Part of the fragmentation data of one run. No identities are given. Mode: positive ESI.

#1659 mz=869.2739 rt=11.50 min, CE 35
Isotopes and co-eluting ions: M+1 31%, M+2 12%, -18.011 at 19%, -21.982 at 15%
(419.090 69)
(466.257 155)
(514.895 69)
(526.188 111)
(527.456 310)
(545.392 81)
(642.677 191)
(688.994 999)
(693.832 127)
(706.463 91)
(707.275 870)
(711.122 166)
(720.476 305)
(736.868 144)
(749.206 389)
(752.746 134)
(753.522 262)
(777.990 199)
(807.599 345)
(809.057 108)
(824.722 294)

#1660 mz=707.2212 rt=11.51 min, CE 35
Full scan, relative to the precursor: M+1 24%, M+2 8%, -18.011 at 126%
(365.241 999)

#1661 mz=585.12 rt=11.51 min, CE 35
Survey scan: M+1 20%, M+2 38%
(527.236 999)

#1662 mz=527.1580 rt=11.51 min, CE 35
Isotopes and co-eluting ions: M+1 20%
(185.060 27)
(203.156 27)
(305.119 32)
(347.160 833)
(348.187 286)
(365.173 999)
(366.194 360)
(407.224 37)
(467.293 479)
(468.284 267)
(509.251 198)
(510.223 146)

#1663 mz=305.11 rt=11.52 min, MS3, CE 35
(142.827 30)
(185.003 75)
(202.992 24)
(245.028 999)
(275.216 67)
(287.314 45)

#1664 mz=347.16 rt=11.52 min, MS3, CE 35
(120.096 32)
(151.001 105)
(185.096 333)
(203.040 361)
(287.305 66)
(317.323 999)
(334.132 85)

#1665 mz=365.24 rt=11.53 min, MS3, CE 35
(184.844 42)
(203.031 341)
(245.024 40)
(275.252 33)
(305.153 999)
(335.168 38)
(347.190 659)

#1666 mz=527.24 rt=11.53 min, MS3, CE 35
(185.080 21)
(305.040 43)
(347.138 856)
(365.221 999)
(407.141 30)
(467.239 620)
(509.319 246)

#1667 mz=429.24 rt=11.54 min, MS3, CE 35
(117.475 75)
(158.917 132)
(175.150 105)
(176.902 515)
(207.047 94)
(224.950 390)
(246.542 268)
(249.199 292)
(296.928 231)
(306.849 799)
(309.156 999)
(339.344 135)
(363.137 105)
(381.071 212)
(411.138 524)

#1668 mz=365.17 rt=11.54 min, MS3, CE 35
(184.915 137)
(203.073 999)
(245.134 59)
(275.113 403)
(286.641 20)
(305.195 933)
(306.199 27)
(335.228 109)
(347.168 297)
(348.147 26)

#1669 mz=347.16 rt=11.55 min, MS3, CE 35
(184.940 999)
(185.905 41)
(203.142 34)
(259.326 79)
(317.201 62)

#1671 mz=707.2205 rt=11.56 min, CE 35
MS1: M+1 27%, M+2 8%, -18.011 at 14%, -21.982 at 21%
(365.181 999)

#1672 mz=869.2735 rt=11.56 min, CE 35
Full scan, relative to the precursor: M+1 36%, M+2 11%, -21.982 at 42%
(375.341 643)
(428.226 245)
(527.242 590)
(545.381 299)
(551.362 136)
(614.663 240)
(622.511 215)
(669.803 162)
(687.194 466)
(689.414 106)
(692.602 287)
(706.153 926)
(707.368 999)
(708.847 295)
(724.729 186)
(735.766 299)
(738.705 122)
(809.871 97)
(822.418 427)
(823.672 333)
(851.411 106)

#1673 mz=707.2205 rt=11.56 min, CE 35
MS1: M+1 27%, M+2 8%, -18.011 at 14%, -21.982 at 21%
(365.181 999)
(366.298 57)

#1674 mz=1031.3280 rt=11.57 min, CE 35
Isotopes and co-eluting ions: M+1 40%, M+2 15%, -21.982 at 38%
(376.396 367)
(525.520 591)
(598.699 221)
(688.341 647)
(689.416 258)
(706.358 105)
(707.358 116)
(775.065 202)
(800.064 463)
(833.757 570)
(860.000 470)
(867.371 144)
(869.244 999)

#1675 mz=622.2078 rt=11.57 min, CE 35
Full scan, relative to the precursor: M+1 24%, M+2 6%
(220.954 74)
(280.149 999)

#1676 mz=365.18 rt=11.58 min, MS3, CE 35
(185.061 39)
(203.110 478)
(244.888 37)
(275.022 27)
(305.214 999)
(335.160 33)
(347.202 530)

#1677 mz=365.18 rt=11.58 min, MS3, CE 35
(184.973 48)
(203.114 404)
(245.239 31)
(305.096 999)
(335.141 21)
(347.106 608)

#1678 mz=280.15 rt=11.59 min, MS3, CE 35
(103.986 200)
(221.084 999)

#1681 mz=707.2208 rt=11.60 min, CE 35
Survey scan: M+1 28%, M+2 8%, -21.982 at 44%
(365.130 999)

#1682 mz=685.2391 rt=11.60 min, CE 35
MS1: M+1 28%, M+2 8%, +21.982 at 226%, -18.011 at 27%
(403.248 999)
(436.424 205)
(612.538 647)

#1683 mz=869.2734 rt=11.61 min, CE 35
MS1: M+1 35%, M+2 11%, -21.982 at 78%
(271.154 70)
(375.222 73)
(413.496 192)
(425.248 33)
(463.416 371)
(476.919 109)
(527.196 999)
(545.356 221)
(554.447 30)
(561.687 63)
(627.693 38)
(647.259 65)
(648.706 61)
(672.080 38)
(675.613 27)
(678.506 25)
(687.422 73)
(688.499 53)
(705.422 151)
(706.654 270)
(707.383 775)
(720.884 38)
(730.668 22)
(735.544 118)
(764.886 53)
(779.493 23)
(790.131 197)
(810.696 72)
(822.931 27)
(823.638 22)
(826.541 47)

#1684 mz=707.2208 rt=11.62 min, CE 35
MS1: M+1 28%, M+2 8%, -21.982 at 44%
(365.137 999)

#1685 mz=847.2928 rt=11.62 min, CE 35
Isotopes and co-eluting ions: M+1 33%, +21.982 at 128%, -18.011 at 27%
(535.267 999)
(565.398 442)
(800.757 709)
(811.505 708)

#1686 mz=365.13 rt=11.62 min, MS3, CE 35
(185.011 29)
(203.056 661)
(245.137 20)
(275.053 27)
(305.112 999)
(335.266 26)
(347.162 503)

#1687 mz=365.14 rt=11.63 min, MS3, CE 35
(185.070 60)
(203.080 549)
(305.158 999)
(347.126 496)

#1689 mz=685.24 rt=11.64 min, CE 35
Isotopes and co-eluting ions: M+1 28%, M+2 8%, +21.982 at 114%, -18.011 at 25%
(303.368 251)
(446.861 476)
(598.706 999)
(623.242 588)

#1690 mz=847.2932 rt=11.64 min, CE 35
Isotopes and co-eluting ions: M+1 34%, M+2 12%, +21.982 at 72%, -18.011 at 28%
(637.354 328)
(759.839 999)
(829.227 530)

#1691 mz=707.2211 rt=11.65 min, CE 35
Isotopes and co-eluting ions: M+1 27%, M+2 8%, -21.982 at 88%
(365.119 999)

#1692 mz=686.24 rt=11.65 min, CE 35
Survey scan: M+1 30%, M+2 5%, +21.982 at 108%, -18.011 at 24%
(459.196 418)
(506.079 999)
(509.237 951)
(559.877 808)
(627.220 738)
(668.636 781)

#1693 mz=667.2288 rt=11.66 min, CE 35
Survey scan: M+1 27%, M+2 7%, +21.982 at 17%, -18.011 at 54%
(505.303 340)
(513.202 347)
(580.406 383)
(648.737 999)

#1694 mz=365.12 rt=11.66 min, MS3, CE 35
(98.891 24)
(203.077 418)
(305.263 999)
(347.194 721)

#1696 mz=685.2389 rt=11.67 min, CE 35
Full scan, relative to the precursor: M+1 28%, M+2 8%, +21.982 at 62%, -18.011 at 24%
(316.215 999)
(376.040 133)
(491.293 324)
(558.340 510)
(598.756 195)
(626.427 239)
(641.388 193)

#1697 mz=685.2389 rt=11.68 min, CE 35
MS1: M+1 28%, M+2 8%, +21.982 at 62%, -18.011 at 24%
(324.906 606)
(342.920 148)
(430.450 62)
(486.791 999)
(504.407 481)
(505.096 98)
(566.114 292)
(639.392 393)
(643.332 55)
(648.732 660)
(649.539 45)
(666.971 658)
(668.144 120)

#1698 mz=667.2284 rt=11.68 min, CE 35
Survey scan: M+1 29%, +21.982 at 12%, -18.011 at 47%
(325.021 582)
(342.973 58)
(450.738 30)
(486.768 807)
(487.377 52)
(504.778 89)
(630.701 42)
(648.708 999)
(649.395 65)

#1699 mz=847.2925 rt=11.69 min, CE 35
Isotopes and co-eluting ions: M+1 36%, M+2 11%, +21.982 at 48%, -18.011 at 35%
(525.483 82)
(625.324 334)
(661.965 122)
(739.156 999)
(786.102 153)
(787.823 562)
(788.489 204)
(801.796 174)

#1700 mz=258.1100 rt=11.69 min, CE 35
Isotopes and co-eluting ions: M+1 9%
(103.907 999)

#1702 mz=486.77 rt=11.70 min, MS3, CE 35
(235.301 511)
(394.497 999)

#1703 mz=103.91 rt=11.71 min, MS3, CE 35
(59.953 999)

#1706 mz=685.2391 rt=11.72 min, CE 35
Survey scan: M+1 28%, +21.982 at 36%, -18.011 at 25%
(325.854 323)
(487.031 339)
(506.151 999)
(649.732 687)
(667.889 821)

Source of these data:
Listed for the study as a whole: food metagenome, blank sample
Acquired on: LTQ-FT (Thermo Fisher Scientific)
This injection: food: Bread; organism: food metagenome
Project: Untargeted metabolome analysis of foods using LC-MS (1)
